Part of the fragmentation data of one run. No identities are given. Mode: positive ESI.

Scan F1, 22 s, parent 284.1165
151.1119 = 1.00 | 169.1224 = 0.89 | 109.1001 = 0.62 | 133.1002 = 0.60 | 107.0857 = 0.27 | 170.1283 = 0.21 | 187.1326 = 0.18 | 186.1468 = 0.17 | 91.0540 = 0.11 | 141.0176 = 0.09 | 99.0456 = 0.09 | 110.0995 = 0.07 | 85.0283 = 0.07 | 81.0689 = 0.06

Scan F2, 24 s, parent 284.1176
151.1113 = 1.00 | 169.1221 = 0.79 | 109.1007 = 0.69 | 133.1008 = 0.48 | 186.1490 = 0.21 | 187.1337 = 0.20 | 141.0184 = 0.18 | 107.0849 = 0.14 | 152.1145 = 0.12 | 170.1251 = 0.12 | 123.1165 = 0.08 | 110.1031 = 0.07 | 93.0544 = 0.07 | 204.1598 = 0.06

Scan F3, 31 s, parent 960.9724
960.9655 = 1.00 | 957.9897 = 0.17 | 177.1108 = 0.16 | 133.0884 = 0.12 | 87.0434 = 0.08 | 89.0630 = 0.07 | 401.0479 = 0.07 | 221.1451 = 0.05 | 959.0137 = 0.05 | 455.2507 = 0.05 | 343.0014 = 0.04 | 411.0633 = 0.04 | 309.0591 = 0.04 | 222.1419 = 0.03

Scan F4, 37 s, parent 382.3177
183.1491 = 1.00 | 156.1375 = 0.18 | 184.1522 = 0.13

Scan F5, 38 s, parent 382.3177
183.1491 = 1.00 | 156.1379 = 0.20 | 184.1518 = 0.12

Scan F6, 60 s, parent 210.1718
100.0977 = 1.00 | 138.1250 = 0.51 | 175.0978 = 0.37 | 193.0675 = 0.33 | 165.1404 = 0.31 | 184.1689 = 0.23 | 175.0673 = 0.19 | 184.1404 = 0.18 | 95.0465 = 0.17 | 110.0964 = 0.16 | 149.0934 = 0.16 | 83.0725 = 0.16 | 93.0722 = 0.15 | 153.0492 = 0.15

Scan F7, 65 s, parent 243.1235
113.0585 = 1.00 | 225.1623 = 0.17 | 226.1814 = 0.16 | 227.1936 = 0.15 | 196.8866 = 0.14 | 185.1224 = 0.13 | 114.0784 = 0.11 | 235.0621 = 0.11 | 114.0614 = 0.11 | 121.0988 = 0.11 | 108.0865 = 0.11 | 161.1288 = 0.11 | 214.9685 = 0.10 | 143.0321 = 0.10

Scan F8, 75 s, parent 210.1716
138.1289 = 1.00 | 100.0988 = 0.46 | 165.1347 = 0.34 | 193.0689 = 0.33 | 139.1284 = 0.20 | 83.0762 = 0.20 | 193.1391 = 0.19 | 157.0487 = 0.17 | 135.1228 = 0.12 | 95.0523 = 0.12 | 123.1153 = 0.10 | 164.0309 = 0.10 | 152.0743 = 0.10 | 115.0699 = 0.09

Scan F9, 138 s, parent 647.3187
297.1844 = 1.00 | 357.2043 = 0.50 | 315.1898 = 0.26 | 279.1766 = 0.18 | 173.1326 = 0.17 | 298.1871 = 0.16 | 269.1893 = 0.16 | 251.1753 = 0.15 | 375.2055 = 0.14 | 241.1542 = 0.13 | 159.1162 = 0.13 | 163.1485 = 0.12 | 375.2279 = 0.11 | 243.1363 = 0.11

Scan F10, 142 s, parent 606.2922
297.1844 = 1.00 | 315.1941 = 0.50 | 279.1735 = 0.45 | 269.1895 = 0.38 | 375.2148 = 0.37 | 357.2038 = 0.35 | 298.1861 = 0.24 | 107.0483 = 0.18 | 251.1789 = 0.16 | 241.1580 = 0.15 | 173.1322 = 0.11 | 191.1432 = 0.11 | 161.0957 = 0.11 | 316.1970 = 0.10

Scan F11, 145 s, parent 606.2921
297.1841 = 1.00 | 279.1734 = 0.47 | 315.1942 = 0.46 | 375.2148 = 0.35 | 269.1891 = 0.35 | 357.2041 = 0.34 | 298.1866 = 0.21 | 107.0482 = 0.17 | 251.1783 = 0.16 | 241.1583 = 0.15 | 161.0959 = 0.11 | 191.1430 = 0.11 | 173.1317 = 0.11 | 280.1760 = 0.10

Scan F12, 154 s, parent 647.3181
297.1826 = 1.00 | 315.1943 = 0.99 | 357.2046 = 0.67 | 375.2192 = 0.50 | 269.1894 = 0.42 | 279.1716 = 0.40 | 191.1425 = 0.35 | 107.0477 = 0.24 | 187.1104 = 0.22 | 295.1566 = 0.20 | 161.0957 = 0.19 | 241.1581 = 0.19 | 357.2353 = 0.17 | 133.0988 = 0.16

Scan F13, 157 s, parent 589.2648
297.1843 = 1.00 | 375.2136 = 0.60 | 357.2047 = 0.55 | 279.1718 = 0.52 | 315.1975 = 0.49 | 313.1727 = 0.34 | 107.0482 = 0.27 | 269.1871 = 0.26 | 241.1973 = 0.21 | 298.1859 = 0.20 | 109.0993 = 0.18 | 329.1780 = 0.14 | 191.1424 = 0.14 | 173.1279 = 0.13

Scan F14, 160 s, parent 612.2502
612.2470 = 1.00 | 551.2194 = 0.24 | 552.2273 = 0.11 | 491.1975 = 0.08 | 379.1832 = 0.05 | 109.0985 = 0.03 | 313.1785 = 0.02 | 105.0367 = 0.02 | 298.1785 = 0.02 | 499.2213 = 0.02 | 299.1832 = 0.02 | 319.1736 = 0.02 | 553.2320 = 0.02 | 376.2112 = 0.02

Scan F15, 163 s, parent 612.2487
612.2462 = 1.00 | 551.2227 = 0.31 | 552.2225 = 0.06 | 491.1995 = 0.05 | 439.2036 = 0.03 | 553.2257 = 0.03 | 269.1837 = 0.03 | 499.2247 = 0.02 | 121.1001 = 0.02 | 298.1851 = 0.02 | 177.1158 = 0.02 | 379.1805 = 0.02 | 109.0983 = 0.02 | 105.0350 = 0.02

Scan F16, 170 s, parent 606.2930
297.1846 = 1.00 | 315.1947 = 0.49 | 279.1737 = 0.47 | 269.1890 = 0.39 | 375.2156 = 0.35 | 357.2045 = 0.32 | 298.1874 = 0.22 | 251.1784 = 0.18 | 107.0485 = 0.17 | 241.1580 = 0.14 | 109.1004 = 0.14 | 161.0956 = 0.13 | 173.1323 = 0.11 | 191.1427 = 0.11

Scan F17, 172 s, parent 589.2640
297.1813 = 1.00 | 315.1945 = 0.83 | 279.1692 = 0.48 | 357.2007 = 0.45 | 107.0496 = 0.33 | 375.2160 = 0.33 | 298.1887 = 0.27 | 161.0949 = 0.27 | 105.0310 = 0.24 | 175.0760 = 0.23 | 251.1767 = 0.23 | 280.1778 = 0.22 | 299.1993 = 0.20 | 175.1089 = 0.18

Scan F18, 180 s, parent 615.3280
297.1846 = 1.00 | 553.2370 = 0.65 | 88.0753 = 0.57 | 295.1625 = 0.52 | 554.2554 = 0.47 | 613.2495 = 0.46 | 367.1504 = 0.44 | 555.2420 = 0.43 | 375.2100 = 0.37 | 267.1762 = 0.35 | 279.1724 = 0.35 | 298.1907 = 0.30 | 266.1680 = 0.29 | 337.1905 = 0.29

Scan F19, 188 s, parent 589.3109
293.1527 = 1.00 | 297.1846 = 0.71 | 299.1996 = 0.65 | 281.1873 = 0.51 | 229.1216 = 0.50 | 161.0959 = 0.47 | 311.1627 = 0.46 | 315.1961 = 0.40 | 225.1265 = 0.38 | 269.1869 = 0.36 | 203.1407 = 0.35 | 313.1806 = 0.34 | 295.1621 = 0.33 | 375.2203 = 0.30

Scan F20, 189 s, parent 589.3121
297.1842 = 1.00 | 299.2033 = 0.78 | 281.1915 = 0.73 | 315.1914 = 0.55 | 313.1762 = 0.54 | 301.1756 = 0.39 | 311.1630 = 0.39 | 375.2184 = 0.34 | 105.0317 = 0.32 | 357.2059 = 0.31 | 135.1130 = 0.29 | 279.1811 = 0.26 | 107.0487 = 0.25 | 329.1639 = 0.25

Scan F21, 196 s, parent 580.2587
580.2569 = 1.00 | 519.2322 = 0.49 | 520.2337 = 0.18 | 293.1482 = 0.07 | 295.1590 = 0.07 | 294.1550 = 0.07 | 459.2070 = 0.04 | 394.2026 = 0.04 | 313.1629 = 0.04 | 337.1751 = 0.04 | 519.2814 = 0.03 | 297.1894 = 0.03 | 519.3252 = 0.03 | 296.1547 = 0.02

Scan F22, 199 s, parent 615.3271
297.1819 = 1.00 | 315.1954 = 0.50 | 313.1792 = 0.36 | 105.0346 = 0.31 | 357.2034 = 0.29 | 327.1993 = 0.28 | 495.2289 = 0.24 | 419.2124 = 0.20 | 141.0931 = 0.20 | 613.2363 = 0.20 | 279.1743 = 0.18 | 251.1779 = 0.18 | 295.1636 = 0.16 | 171.1154 = 0.15

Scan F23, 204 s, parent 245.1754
115.0397 = 1.00 | 133.0490 = 0.55 | 209.1899 = 0.17 | 211.1307 = 0.16 | 149.1296 = 0.14 | 134.0664 = 0.13 | 73.0278 = 0.12 | 173.1257 = 0.12 | 115.0784 = 0.11 | 191.1767 = 0.11 | 185.0936 = 0.09 | 157.9872 = 0.08 | 226.0281 = 0.06 | 228.1280 = 0.06

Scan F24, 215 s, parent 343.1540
163.0747 = 1.00 | 105.0332 = 0.20 | 164.0766 = 0.18

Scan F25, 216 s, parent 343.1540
163.0752 = 1.00 | 105.0327 = 0.25 | 164.0816 = 0.14 | 326.0236 = 0.06

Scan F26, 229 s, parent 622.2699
622.2680 = 1.00 | 561.2424 = 0.23 | 562.2457 = 0.08 | 501.2226 = 0.06 | 299.1906 = 0.03 | 297.1862 = 0.03 | 298.1861 = 0.03 | 317.1951 = 0.03 | 300.1929 = 0.02 | 280.1770 = 0.02 | 105.0307 = 0.02 | 270.1963 = 0.02 | 271.1933 = 0.02 | 499.2280 = 0.02

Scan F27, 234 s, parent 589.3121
299.2005 = 1.00 | 313.1817 = 0.98 | 281.1889 = 0.79 | 253.1888 = 0.72 | 293.1495 = 0.58 | 211.1475 = 0.55 | 315.1928 = 0.50 | 251.1562 = 0.31 | 297.1847 = 0.29 | 271.2089 = 0.29 | 393.2019 = 0.29 | 265.1584 = 0.27 | 411.2277 = 0.26 | 239.1363 = 0.25

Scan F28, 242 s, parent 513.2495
313.1786 = 1.00 | 281.1900 = 0.57 | 299.2000 = 0.45 | 295.1674 = 0.36 | 314.1836 = 0.19 | 315.1955 = 0.17 | 253.1931 = 0.17 | 267.1710 = 0.17 | 83.0490 = 0.16 | 282.1921 = 0.15 | 161.1318 = 0.12 | 225.1270 = 0.11 | 161.0953 = 0.10 | 437.2268 = 0.09

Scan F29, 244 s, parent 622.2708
622.2669 = 1.00 | 561.2438 = 0.20 | 562.2458 = 0.09 | 501.2229 = 0.06 | 299.1924 = 0.05 | 105.0339 = 0.05 | 553.2393 = 0.04 | 298.1869 = 0.03 | 281.1822 = 0.03 | 270.1943 = 0.02 | 297.1808 = 0.02 | 502.2301 = 0.02 | 106.0389 = 0.02 | 359.2204 = 0.02

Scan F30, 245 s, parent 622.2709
622.2678 = 1.00 | 561.2479 = 0.22 | 562.2432 = 0.09 | 501.2202 = 0.07 | 299.1886 = 0.06 | 105.0344 = 0.05 | 316.2018 = 0.04 | 298.1879 = 0.04 | 553.2297 = 0.03 | 317.1977 = 0.03 | 300.1933 = 0.03 | 88.0744 = 0.03 | 297.1798 = 0.03 | 107.0479 = 0.03

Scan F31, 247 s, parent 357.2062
297.1834 = 1.00 | 279.1755 = 0.34 | 298.1904 = 0.22 | 269.1855 = 0.18 | 241.1818 = 0.15 | 299.1894 = 0.14 | 241.1658 = 0.12 | 241.1875 = 0.11 | 217.1262 = 0.11 | 227.1361 = 0.09 | 183.1164 = 0.09 | 107.0485 = 0.08 | 239.1497 = 0.08 | 241.1565 = 0.08

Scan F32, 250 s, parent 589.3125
293.1529 = 1.00 | 281.1884 = 0.47 | 299.1980 = 0.44 | 313.1759 = 0.43 | 589.3157 = 0.21 | 83.0466 = 0.20 | 294.1556 = 0.17 | 295.1680 = 0.17 | 314.1872 = 0.16 | 209.1046 = 0.16 | 471.2340 = 0.14 | 271.2115 = 0.14 | 311.1735 = 0.14 | 159.1182 = 0.13

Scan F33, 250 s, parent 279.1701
149.0231 = 1.00 | 233.1325 = 0.13 | 150.0259 = 0.07

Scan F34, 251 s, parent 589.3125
281.1891 = 1.00 | 293.1522 = 0.96 | 313.1797 = 0.93 | 299.1981 = 0.62 | 275.1442 = 0.57 | 311.1585 = 0.54 | 515.2585 = 0.43 | 295.1686 = 0.42 | 105.0353 = 0.36 | 265.1564 = 0.27 | 411.2106 = 0.25 | 373.2043 = 0.24 | 293.1814 = 0.23 | 267.1690 = 0.22

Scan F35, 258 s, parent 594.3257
109.1004 = 1.00 | 553.2384 = 0.94 | 297.1832 = 0.73 | 189.0905 = 0.46 | 357.2029 = 0.44 | 269.1905 = 0.35 | 315.1949 = 0.32 | 554.2444 = 0.26 | 161.0960 = 0.25 | 279.1731 = 0.23 | 83.0498 = 0.20 | 298.1875 = 0.15 | 282.1945 = 0.13 | 213.1290 = 0.12

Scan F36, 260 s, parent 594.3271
109.1006 = 1.00 | 297.1838 = 0.99 | 553.2363 = 0.77 | 279.1742 = 0.52 | 83.0479 = 0.49 | 315.1936 = 0.45 | 189.0889 = 0.45 | 357.2049 = 0.44 | 554.2397 = 0.29 | 161.0963 = 0.28 | 295.1677 = 0.26 | 298.1868 = 0.23 | 269.1920 = 0.23 | 255.1386 = 0.21

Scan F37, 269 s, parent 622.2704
622.2659 = 1.00 | 563.2582 = 0.39 | 561.2432 = 0.21 | 564.2617 = 0.11 | 562.2526 = 0.08 | 501.2232 = 0.07 | 121.0987 = 0.03 | 297.1803 = 0.03 | 105.0321 = 0.03 | 135.0804 = 0.02 | 107.0470 = 0.02 | 187.1095 = 0.02 | 137.0973 = 0.02 | 213.1293 = 0.02

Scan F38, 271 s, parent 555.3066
299.2000 = 1.00 | 281.1896 = 0.36 | 271.2053 = 0.22 | 105.0327 = 0.21 | 317.2099 = 0.21 | 253.1950 = 0.14 | 359.2191 = 0.14 | 421.2348 = 0.11 | 135.1167 = 0.09 | 163.1115 = 0.09 | 257.0802 = 0.07 | 107.0480 = 0.06 | 137.0963 = 0.06 | 161.1313 = 0.05

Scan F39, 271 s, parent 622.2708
622.2681 = 1.00 | 563.2581 = 0.35 | 561.2421 = 0.24 | 564.2631 = 0.11 | 562.2392 = 0.06 | 501.2261 = 0.04 | 299.1944 = 0.04 | 161.0967 = 0.04 | 105.0313 = 0.04 | 109.1014 = 0.03 | 502.2137 = 0.02 | 300.1946 = 0.02 | 165.0885 = 0.02 | 163.0736 = 0.02

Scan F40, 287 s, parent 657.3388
297.1910 = 1.00 | 157.1239 = 0.99 | 105.0332 = 0.45 | 461.2333 = 0.30 | 415.2070 = 0.30 | 373.2032 = 0.24 | 313.1732 = 0.23 | 480.2443 = 0.22 | 339.1959 = 0.22 | 227.1448 = 0.21 | 399.2073 = 0.21 | 639.4610 = 0.21 | 131.0486 = 0.20 | 99.0783 = 0.19

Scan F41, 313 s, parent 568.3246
88.0747 = 1.00 | 131.0486 = 0.44 | 299.2002 = 0.16 | 313.1790 = 0.12 | 271.2039 = 0.07 | 300.2029 = 0.06 | 132.0533 = 0.05 | 89.0771 = 0.05 | 317.2079 = 0.04

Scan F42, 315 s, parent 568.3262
88.0749 = 1.00 | 131.0485 = 0.61 | 299.2000 = 0.32 | 313.1767 = 0.19 | 281.1886 = 0.10 | 89.0788 = 0.10 | 300.2036 = 0.08 | 132.0527 = 0.08 | 359.2190 = 0.07 | 317.2133 = 0.06 | 267.1698 = 0.06 | 253.1991 = 0.05 | 503.2284 = 0.05 | 271.2035 = 0.05

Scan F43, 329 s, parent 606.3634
88.0751 = 1.00 | 563.2543 = 0.60 | 564.2596 = 0.33 | 541.2785 = 0.06 | 299.2039 = 0.06 | 503.2386 = 0.05 | 565.2652 = 0.05 | 293.1534 = 0.05

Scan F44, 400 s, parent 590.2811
590.2762 = 1.00 | 529.2527 = 0.30 | 131.0497 = 0.06 | 530.2647 = 0.04 | 469.2290 = 0.04 | 293.1538 = 0.04 | 470.2387 = 0.03 | 321.1876 = 0.03 | 531.2547 = 0.02 | 529.3226 = 0.02 | 381.2076 = 0.02 | 83.0118 = 0.02 | 114.0905 = 0.02 | 266.1603 = 0.02

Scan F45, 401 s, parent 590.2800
590.2779 = 1.00 | 529.2574 = 0.24 | 530.2598 = 0.09 | 469.2330 = 0.05 | 131.0502 = 0.05 | 381.2026 = 0.03 | 529.3077 = 0.02 | 321.1833 = 0.02 | 293.1399 = 0.02 | 293.1608 = 0.02 | 295.1705 = 0.02 | 133.0560 = 0.02 | 211.1516 = 0.01 | 301.1978 = 0.01

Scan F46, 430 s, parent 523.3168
523.3162 = 1.00 | 283.2146 = 0.55 | 123.1199 = 0.46 | 465.3340 = 0.28 | 284.2104 = 0.27 | 83.0497 = 0.25 | 481.3626 = 0.25 | 313.1748 = 0.24 | 267.1749 = 0.21 | 482.3609 = 0.20 | 256.2255 = 0.20 | 383.2613 = 0.20 | 384.2551 = 0.19 | 174.0965 = 0.19

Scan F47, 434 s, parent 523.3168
523.3099 = 1.00 | 175.1106 = 0.44 | 313.1773 = 0.35 | 284.2078 = 0.26 | 123.1153 = 0.23 | 227.1475 = 0.19 | 241.1658 = 0.18 | 175.1337 = 0.18 | 223.1074 = 0.18 | 164.1567 = 0.17 | 134.0672 = 0.17 | 173.0904 = 0.16 | 463.1692 = 0.15 | 267.1755 = 0.15

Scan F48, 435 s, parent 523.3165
313.1817 = 1.00 | 267.1744 = 0.55 | 295.1663 = 0.53 | 236.1378 = 0.48 | 283.2089 = 0.40 | 133.0721 = 0.40 | 173.0946 = 0.35 | 147.0831 = 0.31 | 314.1825 = 0.29 | 175.1138 = 0.26 | 335.1971 = 0.25 | 225.1454 = 0.24 | 253.1947 = 0.23 | 123.0791 = 0.23

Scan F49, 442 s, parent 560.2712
395.1811 = 1.00 | 560.2670 = 0.65 | 335.1596 = 0.47 | 396.1859 = 0.24 | 336.1639 = 0.10 | 499.2419 = 0.09 | 397.1884 = 0.05

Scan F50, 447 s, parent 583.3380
283.2052 = 1.00 | 313.1809 = 0.89 | 295.1682 = 0.51 | 255.2107 = 0.27 | 173.0962 = 0.21 | 147.0798 = 0.16 | 105.0319 = 0.14 | 296.1702 = 0.14 | 320.1516 = 0.13 | 301.2159 = 0.13 | 267.1702 = 0.11 | 314.1827 = 0.10 | 583.3398 = 0.10 | 340.1806 = 0.09

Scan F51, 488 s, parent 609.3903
295.1688 = 1.00 | 88.0734 = 0.47 | 267.1718 = 0.43 | 313.1793 = 0.40 | 203.1429 = 0.35 | 609.3887 = 0.32 | 277.1563 = 0.24 | 255.1414 = 0.21 | 338.1726 = 0.20 | 239.1117 = 0.17 | 133.0711 = 0.16 | 339.1797 = 0.15 | 329.1916 = 0.15 | 107.0507 = 0.14

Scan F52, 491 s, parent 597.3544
597.3505 = 1.00 | 295.1707 = 0.81 | 313.1738 = 0.63 | 145.0648 = 0.49 | 267.1720 = 0.46 | 249.1650 = 0.42 | 299.1957 = 0.31 | 285.1898 = 0.29 | 314.1905 = 0.22 | 171.0798 = 0.21 | 201.1254 = 0.20 | 225.1300 = 0.20 | 149.0929 = 0.19 | 185.0992 = 0.19

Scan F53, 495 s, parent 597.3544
295.1691 = 1.00 | 313.1747 = 0.81 | 267.1781 = 0.70 | 133.0674 = 0.61 | 249.1625 = 0.54 | 95.0856 = 0.53 | 149.0954 = 0.45 | 203.1379 = 0.43 | 175.0704 = 0.34 | 268.1701 = 0.31 | 145.0673 = 0.27 | 277.1560 = 0.27 | 227.1750 = 0.27 | 212.1165 = 0.25

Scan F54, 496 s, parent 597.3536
295.1678 = 1.00 | 203.1433 = 0.51 | 313.1720 = 0.47 | 296.1778 = 0.43 | 597.3470 = 0.43 | 135.0810 = 0.33 | 237.1270 = 0.33 | 149.0967 = 0.32 | 329.1966 = 0.29 | 175.0796 = 0.27 | 213.1309 = 0.27 | 285.1883 = 0.26 | 331.1873 = 0.26 | 241.1194 = 0.25

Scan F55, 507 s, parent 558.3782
313.1785 = 1.00 | 295.1667 = 0.71 | 267.1739 = 0.48 | 314.1809 = 0.23 | 277.1574 = 0.20 | 296.1701 = 0.20 | 227.1073 = 0.17 | 175.0747 = 0.15 | 193.1592 = 0.15 | 285.1819 = 0.13 | 268.1754 = 0.10 | 265.1577 = 0.09 | 211.1108 = 0.09 | 253.1214 = 0.09

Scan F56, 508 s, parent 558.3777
313.1792 = 1.00 | 295.1678 = 0.90 | 267.1740 = 0.51 | 314.1823 = 0.23 | 277.1566 = 0.22 | 285.1847 = 0.22 | 296.1721 = 0.20 | 193.1599 = 0.18 | 211.1105 = 0.14 | 227.1060 = 0.12 | 255.1386 = 0.11 | 175.0752 = 0.11 | 487.3203 = 0.10 | 257.1157 = 0.09

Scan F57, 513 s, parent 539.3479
279.1722 = 1.00 | 149.0988 = 0.43 | 299.1990 = 0.40 | 297.1859 = 0.23 | 281.1881 = 0.18 | 251.1791 = 0.17 | 280.1796 = 0.13 | 313.1853 = 0.13 | 157.0964 = 0.11 | 93.0661 = 0.10 | 159.1235 = 0.10 | 253.1888 = 0.08 | 269.1881 = 0.08 | 465.2933 = 0.08

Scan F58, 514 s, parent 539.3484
279.1709 = 1.00 | 149.0967 = 0.48 | 297.1832 = 0.44 | 280.1829 = 0.25 | 269.1870 = 0.21 | 299.2011 = 0.20 | 481.3628 = 0.18 | 209.1318 = 0.17 | 465.2978 = 0.15 | 237.1245 = 0.14 | 523.3021 = 0.12 | 121.1006 = 0.11 | 523.2952 = 0.11 | 253.1918 = 0.10

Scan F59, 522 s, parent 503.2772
503.2746 = 1.00 | 337.1758 = 0.52 | 197.0815 = 0.39 | 253.1424 = 0.35 | 313.1651 = 0.31 | 425.2910 = 0.20 | 338.1787 = 0.12 | 179.0699 = 0.09 | 239.0894 = 0.06 | 198.0885 = 0.04 | 257.1039 = 0.04 | 215.0982 = 0.04 | 369.2258 = 0.04 | 254.1551 = 0.02

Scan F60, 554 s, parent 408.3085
250.1779 = 1.00 | 236.1597 = 0.36 | 221.1724 = 0.32 | 266.1702 = 0.31 | 251.1807 = 0.24 | 81.0188 = 0.20 | 362.2999 = 0.18 | 206.1499 = 0.16 | 178.1203 = 0.15 | 222.1768 = 0.12 | 164.1034 = 0.11 | 94.0250 = 0.11 | 150.0892 = 0.09 | 406.2891 = 0.09

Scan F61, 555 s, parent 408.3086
250.1767 = 1.00 | 236.1624 = 0.37 | 221.1726 = 0.37 | 266.1710 = 0.36 | 406.2913 = 0.16 | 251.1784 = 0.15 | 222.1799 = 0.13 | 206.1519 = 0.11 | 220.1669 = 0.11 | 362.2973 = 0.11 | 94.0263 = 0.10 | 178.1197 = 0.09 | 81.0181 = 0.09 | 150.0883 = 0.08

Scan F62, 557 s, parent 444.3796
163.1464 = 1.00 | 228.1951 = 0.88 | 209.1744 = 0.80 | 442.3777 = 0.76 | 209.1563 = 0.73 | 175.1498 = 0.71 | 207.1719 = 0.67 | 121.0995 = 0.63 | 107.0850 = 0.57 | 95.0842 = 0.51 | 173.1311 = 0.50 | 191.1758 = 0.48 | 137.1362 = 0.47 | 191.1419 = 0.46

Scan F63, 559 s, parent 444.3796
442.3737 = 1.00 | 173.1296 = 0.43 | 228.1962 = 0.38 | 163.1450 = 0.31 | 123.1198 = 0.26 | 244.1876 = 0.26 | 109.0996 = 0.25 | 209.1502 = 0.25 | 425.3777 = 0.24 | 107.0844 = 0.23 | 191.1805 = 0.23 | 81.0697 = 0.21 | 203.1257 = 0.19 | 147.1152 = 0.17

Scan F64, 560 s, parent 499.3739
310.2008 = 1.00 | 254.1382 = 0.52 | 236.1290 = 0.31 | 311.2047 = 0.16 | 422.3222 = 0.09 | 255.1406 = 0.08 | 252.1273 = 0.07 | 499.3706 = 0.07 | 308.1840 = 0.06 | 237.1331 = 0.06 | 234.1138 = 0.04

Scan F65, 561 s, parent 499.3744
310.1998 = 1.00 | 254.1384 = 0.53 | 236.1274 = 0.31 | 311.2038 = 0.22 | 422.3283 = 0.14 | 499.3744 = 0.07 | 252.1237 = 0.07 | 308.1870 = 0.07 | 255.1429 = 0.07 | 482.3450 = 0.07 | 237.1296 = 0.06 | 423.3286 = 0.05

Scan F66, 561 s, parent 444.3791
442.3761 = 1.00 | 191.1803 = 0.47 | 203.1803 = 0.32 | 109.1004 = 0.28 | 425.3810 = 0.25 | 209.1551 = 0.24 | 191.1459 = 0.22 | 173.1329 = 0.21 | 137.1341 = 0.20 | 163.1428 = 0.19 | 177.1621 = 0.18 | 427.3589 = 0.18 | 149.1319 = 0.17 | 228.1928 = 0.17

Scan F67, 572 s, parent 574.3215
353.1706 = 1.00 | 574.3192 = 0.45 | 354.1748 = 0.21 | 335.1612 = 0.14 | 313.1763 = 0.08 | 295.1687 = 0.08 | 267.1700 = 0.05

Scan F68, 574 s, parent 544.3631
151.1115 = 1.00 | 299.1988 = 0.53 | 281.1880 = 0.18 | 271.2039 = 0.14 | 253.1955 = 0.13 | 152.1149 = 0.12 | 300.2030 = 0.11 | 467.3133 = 0.09 | 133.0995 = 0.06 | 81.0331 = 0.05 | 449.3038 = 0.04 | 231.1388 = 0.04 | 95.0478 = 0.04

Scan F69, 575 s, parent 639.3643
313.1803 = 1.00 | 573.3146 = 0.94 | 88.0739 = 0.56 | 353.1718 = 0.32 | 295.1675 = 0.24 | 639.3558 = 0.19 | 314.1851 = 0.15 | 203.1483 = 0.08 | 285.1819 = 0.07 | 315.1834 = 0.06 | 277.1646 = 0.06 | 335.1567 = 0.06 | 574.3174 = 0.06 | 267.1784 = 0.06

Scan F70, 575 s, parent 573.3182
353.1715 = 1.00 | 573.3163 = 0.81 | 354.1749 = 0.20 | 295.1680 = 0.15 | 313.1787 = 0.14 | 335.1624 = 0.13 | 267.1721 = 0.07 | 314.1806 = 0.04

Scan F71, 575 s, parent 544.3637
151.1116 = 1.00 | 299.2002 = 0.56 | 271.2057 = 0.21 | 281.1888 = 0.16 | 253.1948 = 0.14 | 300.2017 = 0.14 | 152.1146 = 0.10 | 467.3129 = 0.08 | 81.0318 = 0.07 | 231.1360 = 0.05 | 282.1936 = 0.05 | 449.3039 = 0.04

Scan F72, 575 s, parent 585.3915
280.1534 = 1.00 | 354.2291 = 0.36 | 336.2153 = 0.34 | 281.1508 = 0.26 | 313.1813 = 0.20 | 396.2377 = 0.17 | 298.1640 = 0.15 | 295.1680 = 0.12 | 262.1414 = 0.11 | 234.1467 = 0.09 | 322.1612 = 0.08 | 397.2361 = 0.08 | 337.2198 = 0.07 | 216.1388 = 0.07

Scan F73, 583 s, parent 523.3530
465.3662 = 1.00 | 297.1830 = 0.82 | 159.0833 = 0.61 | 269.1855 = 0.40 | 279.1834 = 0.32 | 215.1014 = 0.28 | 123.1149 = 0.27 | 149.0957 = 0.27 | 131.0768 = 0.25 | 280.1809 = 0.24 | 109.1013 = 0.23 | 83.0205 = 0.22 | 89.0598 = 0.22 | 497.2745 = 0.22

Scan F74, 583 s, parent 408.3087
250.1774 = 1.00 | 221.1749 = 0.50 | 236.1624 = 0.39 | 266.1720 = 0.32 | 251.1791 = 0.18 | 206.1517 = 0.17 | 81.0185 = 0.16 | 150.0897 = 0.15 | 94.0252 = 0.14 | 222.1813 = 0.10 | 178.1205 = 0.10 | 362.2987 = 0.09 | 237.1661 = 0.07 | 136.0726 = 0.06

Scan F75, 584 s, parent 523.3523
465.3728 = 1.00 | 269.1873 = 0.92 | 215.1098 = 0.73 | 297.1808 = 0.72 | 227.1104 = 0.55 | 298.1884 = 0.46 | 147.0785 = 0.45 | 241.1223 = 0.35 | 149.1062 = 0.34 | 83.0190 = 0.27 | 315.1920 = 0.24 | 486.3634 = 0.23 | 279.1700 = 0.23 | 446.6938 = 0.20

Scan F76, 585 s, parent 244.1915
181.1592 = 1.00 | 163.1483 = 0.91 | 227.1635 = 0.42 | 81.0701 = 0.33 | 97.0994 = 0.26 | 198.1875 = 0.22 | 95.0862 = 0.20 | 226.1757 = 0.17 | 199.1954 = 0.16 | 83.0866 = 0.13 | 98.0721 = 0.12 | 114.0929 = 0.11 | 111.0799 = 0.11 | 107.0834 = 0.10

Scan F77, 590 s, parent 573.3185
353.1715 = 1.00 | 573.3159 = 0.96 | 313.1793 = 0.28 | 295.1680 = 0.25 | 354.1736 = 0.23 | 267.1721 = 0.16 | 335.1607 = 0.11 | 314.1819 = 0.06 | 207.1744 = 0.06 | 277.1587 = 0.05 | 285.1844 = 0.05 | 227.1051 = 0.05 | 296.1721 = 0.04 | 255.1375 = 0.04

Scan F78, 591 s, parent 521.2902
297.1835 = 1.00 | 215.1061 = 0.43 | 279.1721 = 0.42 | 159.0810 = 0.28 | 298.1886 = 0.23 | 241.1229 = 0.22 | 227.1088 = 0.15 | 216.1115 = 0.12 | 209.1323 = 0.12 | 280.1739 = 0.10 | 251.1781 = 0.09 | 147.0789 = 0.08 | 223.1472 = 0.08 | 269.1885 = 0.08

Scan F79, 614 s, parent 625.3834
308.1465 = 1.00 | 326.1574 = 0.22 | 567.3612 = 0.14 | 280.1528 = 0.11 | 313.1795 = 0.09 | 438.2856 = 0.08 | 234.1447 = 0.08 | 88.0764 = 0.08 | 340.1759 = 0.07 | 625.3887 = 0.06 | 306.1252 = 0.06 | 452.3087 = 0.06 | 404.2000 = 0.06 | 424.3577 = 0.06

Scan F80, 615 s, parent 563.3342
563.3300 = 1.00 | 353.1692 = 0.95 | 295.1691 = 0.46 | 313.1786 = 0.27 | 354.1751 = 0.23 | 267.1719 = 0.19 | 296.1698 = 0.08 | 277.1561 = 0.07 | 245.1166 = 0.07 | 249.1666 = 0.07 | 335.1573 = 0.07 | 239.1791 = 0.07 | 237.1233 = 0.06 | 231.1010 = 0.06

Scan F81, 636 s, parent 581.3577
521.3970 = 1.00 | 409.2627 = 0.26 | 522.3991 = 0.21 | 223.1433 = 0.17 | 313.1766 = 0.15 | 251.1421 = 0.14 | 353.1731 = 0.14 | 335.1948 = 0.13 | 353.2047 = 0.11 | 296.1630 = 0.07 | 102.0934 = 0.07 | 325.2213 = 0.07 | 207.1221 = 0.07 | 317.1918 = 0.07

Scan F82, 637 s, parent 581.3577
521.3909 = 1.00 | 522.3939 = 0.40 | 409.2670 = 0.23 | 579.3536 = 0.13 | 353.1717 = 0.11 | 335.1924 = 0.11 | 313.1773 = 0.11 | 383.3575 = 0.10 | 410.2721 = 0.08 | 295.1688 = 0.08 | 251.1442 = 0.08 | 296.1606 = 0.07 | 521.4837 = 0.06 | 223.1406 = 0.05

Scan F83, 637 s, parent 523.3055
297.1833 = 1.00 | 215.1053 = 0.56 | 279.1730 = 0.49 | 159.0790 = 0.29 | 298.1880 = 0.25 | 241.1238 = 0.25 | 269.1883 = 0.19 | 227.1066 = 0.14 | 209.1319 = 0.12 | 251.1776 = 0.11 | 187.0732 = 0.10 | 280.1784 = 0.08 | 357.2044 = 0.08 | 173.0948 = 0.08

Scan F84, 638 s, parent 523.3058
297.1844 = 1.00 | 215.1059 = 0.50 | 279.1749 = 0.46 | 159.0807 = 0.28 | 298.1873 = 0.28 | 241.1229 = 0.20 | 269.1887 = 0.14 | 209.1312 = 0.13 | 251.1807 = 0.13 | 227.1057 = 0.12 | 201.0905 = 0.11 | 280.1765 = 0.09 | 223.1473 = 0.09 | 216.1092 = 0.08

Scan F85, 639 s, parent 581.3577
521.3959 = 1.00 | 522.4014 = 0.31 | 313.1816 = 0.29 | 383.3583 = 0.15 | 409.2698 = 0.13 | 335.1902 = 0.11 | 159.0768 = 0.10 | 183.1214 = 0.09 | 409.3191 = 0.09 | 267.1677 = 0.08 | 277.1556 = 0.08 | 163.1507 = 0.06 | 91.0538 = 0.06 | 295.1722 = 0.06

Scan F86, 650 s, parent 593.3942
295.1698 = 1.00 | 296.1714 = 0.93 | 313.1794 = 0.77 | 397.3825 = 0.61 | 268.1771 = 0.45 | 395.1790 = 0.39 | 225.1246 = 0.33 | 267.1764 = 0.31 | 353.1747 = 0.27 | 237.1262 = 0.25 | 227.1020 = 0.25 | 211.1144 = 0.24 | 297.1725 = 0.24 | 314.1819 = 0.24

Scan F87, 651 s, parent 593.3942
397.3783 = 1.00 | 295.1676 = 0.89 | 296.1712 = 0.74 | 591.3520 = 0.59 | 313.1782 = 0.58 | 267.1778 = 0.53 | 268.1812 = 0.52 | 314.1831 = 0.40 | 297.1749 = 0.35 | 395.1789 = 0.33 | 277.1615 = 0.31 | 353.1725 = 0.29 | 253.1273 = 0.28 | 185.0965 = 0.28

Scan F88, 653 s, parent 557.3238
337.1761 = 1.00 | 557.3204 = 0.52 | 338.1787 = 0.19 | 157.0619 = 0.15 | 243.1329 = 0.06 | 355.1829 = 0.06 | 239.0911 = 0.05 | 239.1419 = 0.05 | 299.2004 = 0.05

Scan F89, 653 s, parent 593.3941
591.3585 = 1.00 | 353.1693 = 0.95 | 397.3863 = 0.87 | 295.1638 = 0.45 | 279.1722 = 0.34 | 297.1784 = 0.31 | 83.0482 = 0.28 | 313.1776 = 0.26 | 354.1711 = 0.26 | 296.1734 = 0.24 | 332.1932 = 0.24 | 151.0759 = 0.22 | 314.1873 = 0.21 | 161.0979 = 0.20

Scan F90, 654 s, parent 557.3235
337.1755 = 1.00 | 557.3216 = 0.54 | 338.1779 = 0.18 | 157.0606 = 0.13 | 243.1377 = 0.05 | 299.1971 = 0.05

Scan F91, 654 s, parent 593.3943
353.1713 = 1.00 | 397.3772 = 0.85 | 591.3196 = 0.57 | 591.3583 = 0.50 | 335.1650 = 0.40 | 295.1670 = 0.39 | 313.1736 = 0.35 | 354.1735 = 0.27 | 355.1841 = 0.25 | 279.1719 = 0.25 | 314.1778 = 0.25 | 515.2667 = 0.24 | 255.1475 = 0.21 | 187.1136 = 0.21

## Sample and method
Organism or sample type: Euphorbia weberbaueri
Mass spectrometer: Maxis II q-TOF
Preparation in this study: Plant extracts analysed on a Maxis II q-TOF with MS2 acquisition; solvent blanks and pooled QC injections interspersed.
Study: Various plant parts
Repository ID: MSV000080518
